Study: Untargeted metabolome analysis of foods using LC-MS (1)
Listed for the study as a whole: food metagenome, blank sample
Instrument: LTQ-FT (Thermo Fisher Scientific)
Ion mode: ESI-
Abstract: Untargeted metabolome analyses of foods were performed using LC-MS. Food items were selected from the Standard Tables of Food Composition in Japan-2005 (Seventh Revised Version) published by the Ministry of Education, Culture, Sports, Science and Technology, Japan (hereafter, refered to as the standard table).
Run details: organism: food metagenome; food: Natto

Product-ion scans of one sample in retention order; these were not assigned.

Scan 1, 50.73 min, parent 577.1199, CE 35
167.057, int 84; 175.075, int 27; 192.998, int 209; 202.077, int 24; 207.148, int 76; 215.003, int 49; 217.100, int 119; 233.159, int 67; 235.090, int 205; 261.033, int 418; 279.029, int 140; 287.193, int 25; 304.955, int 82; 323.119, int 73; 338.996, int 90; 341.046, int 55; 349.096, int 78; 364.996, int 204; 374.264, int 52; 382.976, int 660; 401.050, int 143; 408.948, int 734; 433.230, int 64; 461.375, int 16; 472.907, int 96; 475.256, int 24; 477.310, int 16; 515.398, int 38; 516.414, int 74; 517.085, int 999; 533.273, int 97; 534.411, int 37; 547.685, int 25; 548.512, int 16; 559.331, int 102; 560.378, int 46

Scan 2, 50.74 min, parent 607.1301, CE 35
193.005, int 103; 196.984, int 170; 202.053, int 60; 217.050, int 161; 221.277, int 41; 233.001, int 62; 237.253, int 77; 261.137, int 470; 265.044, int 484; 284.059, int 54; 299.098, int 206; 300.209, int 43; 304.922, int 124; 308.939, int 201; 323.183, int 62; 349.170, int 109; 353.203, int 43; 365.029, int 107; 369.057, int 111; 371.090, int 61; 383.144, int 88; 408.917, int 507; 412.984, int 659; 431.053, int 147; 439.144, int 37; 496.529, int 38; 503.130, int 159; 545.423, int 107; 546.952, int 999; 563.404, int 329; 564.339, int 83; 567.543, int 49; 577.484, int 77; 589.368, int 284; 590.361, int 268; 598.798, int 54

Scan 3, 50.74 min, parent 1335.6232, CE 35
673.562, int 60; 719.485, int 51; 817.402, int 40; 835.629, int 67; 863.463, int 71; 877.535, int 112; 881.413, int 116; 923.527, int 71; 925.543, int 97; 926.534, int 44; 967.433, int 186; 968.500, int 57; 991.503, int 142; 1009.439, int 271; 1010.602, int 58; 1025.500, int 168; 1026.874, int 93; 1027.613, int 105; 1028.519, int 59; 1043.535, int 182; 1044.537, int 65; 1153.464, int 60; 1171.554, int 564; 1172.569, int 184; 1189.558, int 999; 1190.565, int 358; 1207.527, int 82; 1213.538, int 47; 1231.482, int 160; 1232.474, int 67; 1275.578, int 85; 1276.502, int 40; 1293.553, int 323; 1294.553, int 172; 1317.468, int 581; 1318.492, int 235

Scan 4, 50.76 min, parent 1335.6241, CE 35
587.545, int 42; 719.433, int 39; 749.302, int 28; 791.456, int 22; 809.517, int 37; 817.484, int 31; 835.533, int 43; 845.552, int 35; 863.440, int 68; 877.519, int 109; 881.573, int 185; 895.412, int 38; 907.417, int 31; 923.558, int 20; 925.524, int 157; 967.576, int 238; 991.502, int 113; 1007.538, int 29; 1009.505, int 196; 1025.468, int 193; 1027.588, int 179; 1043.554, int 177; 1061.476, int 25; 1067.547, int 20; 1069.467, int 30; 1085.588, int 21; 1153.641, int 24; 1171.562, int 589; 1189.520, int 999; 1207.608, int 49; 1231.497, int 157; 1275.555, int 105; 1293.620, int 431; 1305.325, int 22; 1316.755, int 70; 1317.622, int 503

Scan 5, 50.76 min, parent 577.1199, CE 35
166.951, int 90; 174.873, int 37; 193.041, int 217; 202.098, int 37; 207.121, int 63; 214.972, int 61; 217.180, int 120; 233.128, int 47; 235.122, int 209; 261.105, int 423; 278.992, int 187; 287.068, int 29; 291.022, int 22; 305.039, int 76; 323.153, int 86; 338.905, int 101; 341.063, int 44; 349.177, int 82; 365.090, int 179; 374.305, int 46; 382.983, int 696; 401.098, int 159; 408.912, int 717; 433.199, int 61; 472.953, int 101; 475.351, int 25; 515.240, int 27; 516.466, int 68; 517.094, int 999; 518.148, int 20; 532.683, int 21; 533.370, int 104; 534.425, int 26; 548.281, int 38; 559.337, int 121; 560.463, int 35

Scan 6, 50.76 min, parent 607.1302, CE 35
193.163, int 72; 197.017, int 67; 236.975, int 108; 261.123, int 161; 265.149, int 254; 283.244, int 97; 298.197, int 118; 299.120, int 401; 300.108, int 68; 305.154, int 183; 308.991, int 167; 319.312, int 63; 341.131, int 74; 353.149, int 75; 365.143, int 112; 368.864, int 90; 371.010, int 108; 401.087, int 88; 408.865, int 274; 412.951, int 436; 430.971, int 97; 432.208, int 89; 451.430, int 72; 475.372, int 71; 485.492, int 71; 507.576, int 101; 519.397, int 69; 520.199, int 65; 545.349, int 301; 546.992, int 764; 548.299, int 68; 563.212, int 999; 575.192, int 76; 577.409, int 152; 578.622, int 60; 589.337, int 751

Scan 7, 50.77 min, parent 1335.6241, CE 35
541.610, int 42; 809.397, int 53; 835.500, int 98; 863.321, int 46; 877.534, int 89; 878.528, int 42; 881.591, int 125; 923.395, int 65; 925.569, int 64; 949.467, int 43; 967.481, int 193; 968.546, int 84; 991.421, int 140; 992.332, int 38; 1009.483, int 302; 1010.715, int 81; 1025.630, int 216; 1026.558, int 54; 1027.529, int 207; 1028.589, int 60; 1043.493, int 186; 1044.647, int 57; 1171.541, int 534; 1172.559, int 202; 1189.485, int 999; 1190.605, int 435; 1207.691, int 76; 1208.721, int 40; 1231.552, int 140; 1232.551, int 98; 1275.567, int 74; 1276.577, int 56; 1293.526, int 322; 1294.632, int 155; 1317.530, int 533; 1318.499, int 266

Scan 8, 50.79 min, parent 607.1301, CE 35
193.096, int 149; 197.092, int 180; 202.143, int 32; 217.053, int 140; 222.954, int 36; 237.145, int 71; 261.083, int 394; 262.058, int 28; 265.096, int 360; 291.155, int 44; 299.152, int 57; 305.036, int 62; 306.264, int 32; 309.064, int 135; 323.212, int 29; 349.082, int 68; 353.014, int 123; 365.140, int 129; 369.030, int 144; 408.920, int 489; 412.955, int 536; 413.834, int 43; 431.120, int 114; 439.138, int 42; 478.320, int 29; 503.044, int 104; 507.228, int 28; 545.176, int 61; 546.358, int 70; 546.984, int 999; 548.109, int 38; 563.437, int 71; 564.549, int 61; 577.520, int 36; 589.251, int 192; 590.361, int 161

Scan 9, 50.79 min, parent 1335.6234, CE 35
587.340, int 70; 673.471, int 55; 701.564, int 25; 719.402, int 63; 749.395, int 34; 763.388, int 27; 767.292, int 26; 781.599, int 27; 817.426, int 31; 835.608, int 50; 863.469, int 57; 877.342, int 125; 881.545, int 92; 895.578, int 50; 899.525, int 33; 907.504, int 47; 925.448, int 125; 967.532, int 303; 991.426, int 124; 1009.572, int 322; 1025.483, int 223; 1027.564, int 247; 1043.398, int 169; 1061.472, int 34; 1135.541, int 25; 1153.596, int 42; 1171.513, int 637; 1189.476, int 999; 1207.598, int 73; 1213.554, int 32; 1231.454, int 200; 1273.559, int 29; 1275.606, int 127; 1293.623, int 442; 1316.851, int 66; 1317.494, int 475

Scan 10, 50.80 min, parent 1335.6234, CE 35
719.529, int 60; 749.422, int 50; 817.584, int 48; 835.471, int 35; 863.426, int 63; 877.481, int 101; 881.512, int 112; 882.537, int 53; 923.532, int 63; 925.666, int 70; 926.498, int 34; 949.471, int 43; 967.408, int 214; 968.477, int 40; 991.348, int 107; 1009.477, int 230; 1010.505, int 125; 1025.480, int 145; 1026.524, int 102; 1027.462, int 99; 1028.614, int 106; 1043.476, int 196; 1044.539, int 57; 1171.541, int 514; 1172.609, int 273; 1189.556, int 999; 1190.528, int 354; 1207.560, int 62; 1231.503, int 155; 1232.425, int 48; 1275.546, int 63; 1276.548, int 62; 1293.596, int 381; 1294.604, int 179; 1317.464, int 507; 1318.512, int 284

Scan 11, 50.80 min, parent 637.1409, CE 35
182.146, int 125; 241.143, int 121; 292.246, int 118; 298.980, int 140; 334.297, int 228; 334.933, int 144; 391.382, int 170; 397.234, int 115; 413.113, int 317; 414.363, int 122; 415.358, int 130; 431.109, int 149; 439.128, int 150; 453.435, int 212; 461.318, int 116; 462.261, int 140; 475.382, int 304; 480.379, int 332; 491.333, int 444; 496.494, int 175; 505.918, int 258; 508.303, int 136; 509.788, int 177; 536.214, int 125; 553.457, int 200; 557.630, int 204; 575.278, int 183; 577.926, int 193; 580.104, int 127; 593.368, int 358; 594.389, int 253; 608.375, int 116; 615.023, int 413; 616.806, int 187; 619.414, int 999; 620.490, int 574

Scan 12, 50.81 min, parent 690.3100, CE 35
228.200, int 43; 285.352, int 48; 373.297, int 47; 374.370, int 38; 375.257, int 42; 388.461, int 63; 389.397, int 38; 413.212, int 38; 428.174, int 43; 463.378, int 59; 466.245, int 40; 491.514, int 51; 503.369, int 48; 519.474, int 96; 521.935, int 43; 543.291, int 68; 558.316, int 132; 559.339, int 66; 560.405, int 48; 561.383, int 188; 574.574, int 116; 575.608, int 42; 600.493, int 57; 602.357, int 149; 627.274, int 71; 628.373, int 198; 645.453, int 929; 646.334, int 625; 654.409, int 164; 659.375, int 915; 660.574, int 450; 667.190, int 305; 671.398, int 999; 672.380, int 595; 675.520, int 48; 680.882, int 103

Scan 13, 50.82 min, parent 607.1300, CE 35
193.096, int 220; 197.033, int 283; 201.979, int 68; 206.136, int 29; 217.118, int 170; 220.989, int 36; 223.093, int 25; 233.123, int 49; 237.094, int 136; 247.210, int 32; 261.110, int 561; 265.192, int 757; 286.923, int 26; 291.006, int 51; 305.032, int 142; 308.970, int 307; 341.150, int 24; 349.203, int 105; 353.078, int 156; 365.089, int 305; 368.994, int 232; 371.004, int 101; 382.950, int 43; 401.260, int 33; 408.940, int 708; 413.059, int 690; 427.176, int 28; 431.042, int 165; 438.963, int 85; 502.889, int 135; 547.066, int 999; 561.754, int 26; 562.453, int 65; 563.356, int 110; 576.482, int 50; 588.682, int 85

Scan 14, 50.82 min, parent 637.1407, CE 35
223.137, int 127; 276.990, int 63; 310.251, int 64; 355.162, int 227; 356.332, int 66; 379.264, int 157; 381.194, int 144; 388.388, int 82; 391.423, int 202; 395.932, int 91; 413.148, int 352; 439.677, int 66; 453.510, int 114; 457.393, int 229; 459.519, int 105; 462.223, int 76; 475.344, int 129; 486.529, int 145; 491.299, int 384; 495.316, int 198; 508.386, int 143; 512.401, int 114; 513.460, int 122; 517.952, int 112; 519.970, int 92; 524.448, int 72; 537.209, int 118; 575.167, int 97; 578.029, int 97; 593.274, int 999; 594.392, int 232; 602.216, int 96; 616.427, int 108; 619.407, int 720; 620.424, int 130; 628.518, int 320

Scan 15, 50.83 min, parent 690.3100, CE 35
241.166, int 36; 299.302, int 37; 388.258, int 29; 389.357, int 73; 390.292, int 33; 406.680, int 31; 489.346, int 30; 506.172, int 34; 522.420, int 44; 539.382, int 32; 551.845, int 39; 558.506, int 46; 559.429, int 42; 560.361, int 82; 561.297, int 77; 574.466, int 69; 575.300, int 32; 576.276, int 41; 590.558, int 62; 601.367, int 40; 602.476, int 60; 627.594, int 48; 628.273, int 72; 629.201, int 33; 630.453, int 41; 645.542, int 787; 646.476, int 403; 654.696, int 76; 659.511, int 760; 660.630, int 474; 667.199, int 75; 671.400, int 999; 672.377, int 561; 673.232, int 32; 680.337, int 75; 681.230, int 110

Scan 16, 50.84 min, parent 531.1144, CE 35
269.059, int 94; 270.273, int 177; 271.105, int 999; 431.109, int 27; 432.362, int 165; 433.181, int 394; 515.453, int 15

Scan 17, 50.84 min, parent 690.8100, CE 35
292.132, int 13; 299.250, int 11; 313.388, int 10; 503.016, int 13; 522.216, int 13; 526.136, int 15; 532.607, int 12; 560.494, int 21; 561.387, int 11; 598.412, int 28; 607.371, int 55; 616.208, int 16; 627.261, int 11; 629.522, int 20; 637.302, int 90; 638.018, int 10; 646.371, int 999; 647.472, int 44; 650.492, int 17; 656.398, int 10; 658.275, int 11; 660.469, int 72; 661.463, int 49; 667.328, int 868; 668.574, int 20; 669.414, int 12; 672.418, int 181; 673.396, int 314; 675.583, int 12; 681.068, int 28

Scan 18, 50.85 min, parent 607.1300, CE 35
175.060, int 35; 193.065, int 231; 197.065, int 176; 202.059, int 87; 214.952, int 40; 217.055, int 182; 221.049, int 25; 223.176, int 29; 233.165, int 73; 237.077, int 133; 242.943, int 24; 261.062, int 616; 265.168, int 536; 291.148, int 49; 305.046, int 89; 309.069, int 294; 349.104, int 144; 353.185, int 165; 365.038, int 200; 369.016, int 184; 371.154, int 77; 382.997, int 57; 401.044, int 23; 408.925, int 710; 413.010, int 541; 431.047, int 158; 438.976, int 49; 502.462, int 31; 503.068, int 84; 545.374, int 28; 546.968, int 999; 562.436, int 65; 563.423, int 74; 576.470, int 34; 589.259, int 46; 597.555, int 34

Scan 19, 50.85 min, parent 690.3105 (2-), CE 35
283.252, int 50; 313.228, int 35; 314.311, int 32; 315.130, int 53; 349.426, int 26; 370.944, int 26; 376.515, int 28; 388.315, int 42; 499.330, int 25; 526.508, int 27; 528.270, int 41; 540.515, int 35; 558.448, int 57; 560.329, int 122; 561.347, int 76; 573.393, int 35; 574.538, int 60; 585.427, int 27; 589.480, int 25; 599.167, int 32; 600.318, int 39; 626.784, int 44; 628.335, int 46; 645.438, int 986; 646.616, int 342; 654.575, int 53; 658.281, int 29; 659.477, int 999; 660.579, int 352; 667.151, int 26; 671.367, int 944; 672.433, int 408; 673.538, int 38; 680.866, int 169; 936.540, int 26; 1335.599, int 32

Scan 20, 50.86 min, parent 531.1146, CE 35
269.101, int 122; 270.092, int 151; 271.060, int 999; 431.324, int 51; 432.351, int 180; 433.178, int 371; 489.254, int 12

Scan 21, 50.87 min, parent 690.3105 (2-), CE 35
331.262, int 39; 388.265, int 35; 415.409, int 29; 463.287, int 21; 478.092, int 37; 521.948, int 22; 525.278, int 21; 532.572, int 21; 559.223, int 29; 560.311, int 36; 561.434, int 40; 574.524, int 31; 598.602, int 31; 602.503, int 36; 607.512, int 26; 628.409, int 72; 629.404, int 49; 637.360, int 93; 645.522, int 36; 646.412, int 838; 647.464, int 91; 654.252, int 24; 655.168, int 25; 656.561, int 32; 659.269, int 30; 660.527, int 164; 661.528, int 88; 667.326, int 611; 672.440, int 410; 673.511, int 719; 675.364, int 30; 681.389, int 35; 1215.667, int 33; 1275.594, int 147; 1335.573, int 999; 1336.693, int 34

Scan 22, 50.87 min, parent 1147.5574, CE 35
473.497, int 29; 587.587, int 57; 605.467, int 89; 629.610, int 22; 631.676, int 42; 673.740, int 38; 719.396, int 104; 749.614, int 68; 763.514, int 126; 767.711, int 27; 817.580, int 43; 835.459, int 67; 849.578, int 35; 881.615, int 184; 899.567, int 22; 907.439, int 29; 925.525, int 705; 943.694, int 26; 966.900, int 65; 967.538, int 219; 985.629, int 24; 1025.491, int 32; 1032.294, int 26; 1043.414, int 299; 1061.519, int 34; 1069.745, int 22; 1084.672, int 24; 1087.510, int 999; 1102.566, int 120; 1103.423, int 45; 1104.724, int 29; 1105.569, int 818; 1110.727, int 24; 1113.569, int 37; 1128.314, int 162; 1129.356, int 116

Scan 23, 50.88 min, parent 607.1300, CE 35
174.924, int 39; 193.011, int 206; 196.997, int 261; 202.118, int 98; 215.031, int 33; 217.102, int 194; 221.173, int 23; 233.062, int 68; 235.193, int 24; 237.164, int 100; 243.181, int 27; 261.146, int 516; 265.144, int 602; 287.175, int 30; 291.182, int 93; 305.072, int 90; 309.042, int 206; 349.136, int 126; 353.037, int 131; 365.031, int 278; 369.000, int 134; 371.133, int 67; 382.995, int 38; 395.010, int 36; 401.142, int 33; 408.936, int 691; 413.017, int 588; 431.078, int 181; 438.950, int 39; 503.143, int 94; 546.974, int 999; 562.465, int 81; 563.315, int 70; 576.421, int 57; 588.346, int 66; 589.488, int 68

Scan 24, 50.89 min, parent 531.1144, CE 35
269.178, int 97; 270.137, int 123; 271.114, int 999; 431.506, int 33; 432.401, int 140; 433.170, int 383; 515.453, int 15

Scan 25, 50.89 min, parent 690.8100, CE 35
274.188, int 53; 292.179, int 21; 313.166, int 43; 331.277, int 31; 354.433, int 19; 371.434, int 20; 460.452, int 22; 491.395, int 20; 496.948, int 20; 516.346, int 23; 521.263, int 19; 522.172, int 17; 523.485, int 19; 534.466, int 19; 560.418, int 48; 561.565, int 30; 575.391, int 34; 585.305, int 26; 598.905, int 23; 602.243, int 52; 607.281, int 37; 616.309, int 30; 628.381, int 32; 629.347, int 53; 637.347, int 104; 644.948, int 26; 646.381, int 621; 647.153, int 103; 655.327, int 89; 659.683, int 34; 660.610, int 169; 661.706, int 28; 667.320, int 644; 672.426, int 262; 673.463, int 999; 681.021, int 52

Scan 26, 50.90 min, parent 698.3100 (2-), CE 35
341.430, int 44; 353.391, int 37; 356.552, int 41; 371.293, int 53; 397.326, int 38; 427.455, int 40; 428.257, int 44; 437.057, int 42; 447.765, int 37; 467.497, int 91; 468.382, int 64; 469.083, int 43; 471.359, int 113; 491.303, int 40; 532.601, int 43; 537.684, int 34; 566.564, int 83; 567.704, int 70; 568.500, int 129; 569.367, int 74; 624.472, int 63; 635.479, int 33; 641.415, int 45; 653.301, int 292; 654.039, int 63; 654.659, int 110; 661.641, int 116; 662.454, int 34; 666.610, int 76; 667.467, int 80; 668.522, int 40; 675.474, int 72; 679.552, int 999; 680.488, int 438; 681.516, int 33; 688.555, int 214

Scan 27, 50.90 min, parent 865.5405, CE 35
334.177, int 31; 430.399, int 18; 446.198, int 19; 449.399, int 12; 510.427, int 41; 525.245, int 27; 530.612, int 14; 545.468, int 11; 556.363, int 15; 587.604, int 10; 592.422, int 12; 612.316, int 25; 627.334, int 96; 637.416, int 20; 652.441, int 12; 659.255, int 14; 667.452, int 11; 689.313, int 16; 703.510, int 23; 717.553, int 98; 736.513, int 25; 740.371, int 55; 741.680, int 15; 749.649, int 17; 757.737, int 15; 759.717, int 14; 766.418, int 17; 778.535, int 30; 789.748, int 22; 820.216, int 17; 821.592, int 153; 833.955, int 38; 835.552, int 66; 836.292, int 13; 847.543, int 999; 848.418, int 50

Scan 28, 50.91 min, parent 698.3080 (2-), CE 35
323.314, int 32; 335.638, int 22; 339.393, int 20; 341.348, int 24; 353.413, int 25; 356.385, int 21; 415.316, int 30; 418.287, int 20; 430.345, int 26; 436.810, int 27; 456.464, int 21; 467.275, int 32; 471.139, int 54; 473.470, int 25; 491.275, int 42; 504.540, int 22; 522.512, int 21; 532.382, int 38; 533.460, int 24; 565.290, int 25; 566.445, int 62; 568.548, int 75; 582.790, int 23; 583.447, int 42; 584.507, int 40; 597.232, int 32; 653.445, int 200; 654.395, int 66; 661.414, int 52; 667.391, int 78; 675.204, int 103; 679.496, int 999; 680.388, int 138; 688.460, int 24; 1291.703, int 22; 1351.654, int 45

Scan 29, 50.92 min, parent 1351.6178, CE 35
541.415, int 29; 673.565, int 36; 719.498, int 23; 731.402, int 24; 749.445, int 44; 763.398, int 22; 791.332, int 60; 817.506, int 27; 835.473, int 48; 863.482, int 22; 877.554, int 84; 881.383, int 32; 925.573, int 90; 949.321, int 131; 967.473, int 209; 985.459, int 41; 991.444, int 56; 1009.519, int 38; 1025.571, int 97; 1043.608, int 193; 1147.478, int 33; 1169.551, int 40; 1186.995, int 53; 1187.618, int 410; 1189.537, int 78; 1204.968, int 104; 1205.663, int 874; 1223.543, int 34; 1247.497, int 448; 1273.412, int 43; 1291.056, int 77; 1291.687, int 566; 1308.985, int 103; 1309.613, int 999; 1332.810, int 88; 1333.592, int 241

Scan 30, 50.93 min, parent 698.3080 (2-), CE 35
615.365, int 38; 624.405, int 14; 645.372, int 112; 654.391, int 605; 675.421, int 999; 680.398, int 44; 681.320, int 13; 1105.601, int 13; 1231.595, int 20; 1291.639, int 102; 1292.702, int 10; 1351.511, int 773; 1352.637, int 103

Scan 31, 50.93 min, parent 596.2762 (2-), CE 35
227.298, int 56; 270.137, int 67; 271.344, int 68; 279.271, int 111; 315.253, int 101; 344.178, int 104; 350.403, int 75; 355.021, int 99; 387.491, int 56; 394.388, int 59; 415.272, int 60; 433.348, int 999; 434.386, int 161; 441.445, int 56; 451.432, int 155; 459.243, int 93; 463.432, int 85; 464.831, int 81; 466.908, int 290; 467.610, int 395; 479.395, int 58; 481.230, int 54; 493.414, int 95; 497.412, int 55; 523.729, int 62; 524.503, int 123; 533.325, int 71; 551.302, int 543; 552.304, int 357; 553.266, int 61; 560.369, int 76; 565.348, int 179; 566.467, int 203; 573.368, int 280; 577.464, int 453; 578.443, int 537

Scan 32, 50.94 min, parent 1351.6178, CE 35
541.436, int 33; 673.421, int 39; 749.493, int 36; 791.441, int 37; 817.423, int 42; 835.543, int 69; 877.474, int 85; 878.519, int 28; 881.545, int 50; 925.568, int 67; 949.465, int 115; 950.539, int 27; 967.524, int 198; 968.394, int 30; 991.474, int 70; 1009.548, int 77; 1025.513, int 102; 1043.489, int 147; 1044.630, int 45; 1147.484, int 27; 1187.548, int 393; 1188.613, int 86; 1189.504, int 71; 1205.539, int 897; 1206.684, int 192; 1223.677, int 49; 1247.516, int 391; 1248.669, int 139; 1273.737, int 31; 1289.577, int 61; 1291.505, int 524; 1292.487, int 171; 1309.556, int 999; 1310.688, int 249; 1333.447, int 257; 1334.527, int 51

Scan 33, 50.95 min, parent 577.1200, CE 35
167.085, int 100; 175.099, int 52; 192.097, int 29; 193.151, int 169; 202.187, int 67; 207.094, int 152; 214.975, int 55; 217.171, int 255; 233.146, int 83; 235.094, int 468; 261.087, int 784; 271.106, int 34; 278.911, int 189; 291.119, int 89; 305.127, int 175; 323.176, int 135; 338.954, int 194; 341.130, int 63; 349.240, int 122; 353.182, int 28; 365.005, int 327; 379.204, int 32; 382.950, int 946; 401.180, int 218; 408.454, int 61; 409.137, int 505; 433.277, int 68; 472.531, int 44; 473.143, int 122; 475.197, int 55; 517.003, int 999; 532.419, int 600; 533.353, int 238; 546.425, int 25; 558.217, int 138; 559.180, int 124

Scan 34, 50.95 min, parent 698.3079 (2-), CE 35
467.489, int 14; 491.234, int 22; 597.386, int 23; 606.512, int 38; 615.309, int 59; 624.476, int 31; 633.476, int 14; 645.267, int 120; 653.449, int 37; 654.424, int 675; 662.638, int 12; 667.557, int 13; 674.675, int 60; 675.289, int 999; 679.407, int 98; 680.631, int 58; 1231.584, int 30; 1291.630, int 119; 1349.563, int 18; 1351.611, int 899

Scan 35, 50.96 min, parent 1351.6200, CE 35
541.494, int 37; 587.550, int 29; 673.463, int 31; 719.564, int 16; 731.568, int 18; 749.352, int 46; 763.610, int 35; 767.516, int 15; 791.431, int 43; 817.387, int 21; 835.549, int 69; 877.439, int 56; 881.145, int 33; 881.773, int 26; 907.364, int 23; 925.553, int 70; 949.364, int 127; 967.471, int 153; 991.379, int 41; 1009.478, int 26; 1025.561, int 98; 1043.519, int 177; 1085.408, int 20; 1147.505, int 15; 1169.366, int 24; 1187.537, int 382; 1189.507, int 55; 1205.540, int 909; 1223.585, int 16; 1231.750, int 18; 1247.537, int 394; 1249.417, int 15; 1273.561, int 36; 1291.531, int 558; 1309.546, int 999; 1333.381, int 244

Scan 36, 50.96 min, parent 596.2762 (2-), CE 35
312.357, int 11; 433.421, int 42; 434.531, int 22; 467.510, int 25; 551.408, int 40; 552.426, int 44; 566.569, int 10; 573.334, int 999; 578.410, int 60; 1087.578, int 13

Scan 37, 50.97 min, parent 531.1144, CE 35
261.086, int 11; 269.052, int 999; 431.130, int 608; 513.161, int 11

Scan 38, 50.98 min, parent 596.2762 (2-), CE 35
552.310, int 12; 573.313, int 999; 943.645, int 12; 1087.587, int 12

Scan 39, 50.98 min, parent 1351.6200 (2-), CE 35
541.522, int 22; 587.456, int 20; 597.341, int 14; 605.534, int 13; 673.597, int 36; 749.511, int 32; 763.387, int 31; 767.374, int 28; 791.404, int 58; 809.333, int 21; 817.510, int 17; 835.416, int 54; 877.385, int 81; 881.453, int 38; 907.472, int 28; 925.546, int 71; 949.443, int 128; 967.574, int 165; 991.506, int 60; 1007.429, int 14; 1009.505, int 31; 1025.648, int 85; 1043.589, int 171; 1085.610, int 15; 1087.509, int 14; 1147.551, int 35; 1187.575, int 393; 1189.729, int 30; 1205.553, int 819; 1247.516, int 422; 1249.598, int 22; 1291.496, int 527; 1309.516, int 999; 1310.142, int 27; 1332.807, int 38; 1333.566, int 182

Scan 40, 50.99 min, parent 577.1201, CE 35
167.056, int 113; 175.041, int 70; 193.117, int 167; 202.097, int 105; 207.153, int 178; 215.013, int 55; 217.127, int 265; 233.177, int 100; 235.123, int 572; 261.157, int 835; 271.077, int 40; 275.066, int 47; 279.074, int 250; 291.125, int 108; 305.129, int 131; 323.139, int 137; 339.133, int 254; 341.207, int 102; 349.280, int 102; 364.978, int 292; 379.163, int 59; 382.964, int 969; 401.089, int 309; 408.934, int 752; 433.039, int 54; 472.508, int 39; 473.266, int 95; 475.341, int 70; 515.299, int 112; 516.549, int 155; 517.163, int 983; 532.375, int 999; 533.310, int 375; 553.246, int 43; 558.215, int 263; 559.272, int 124
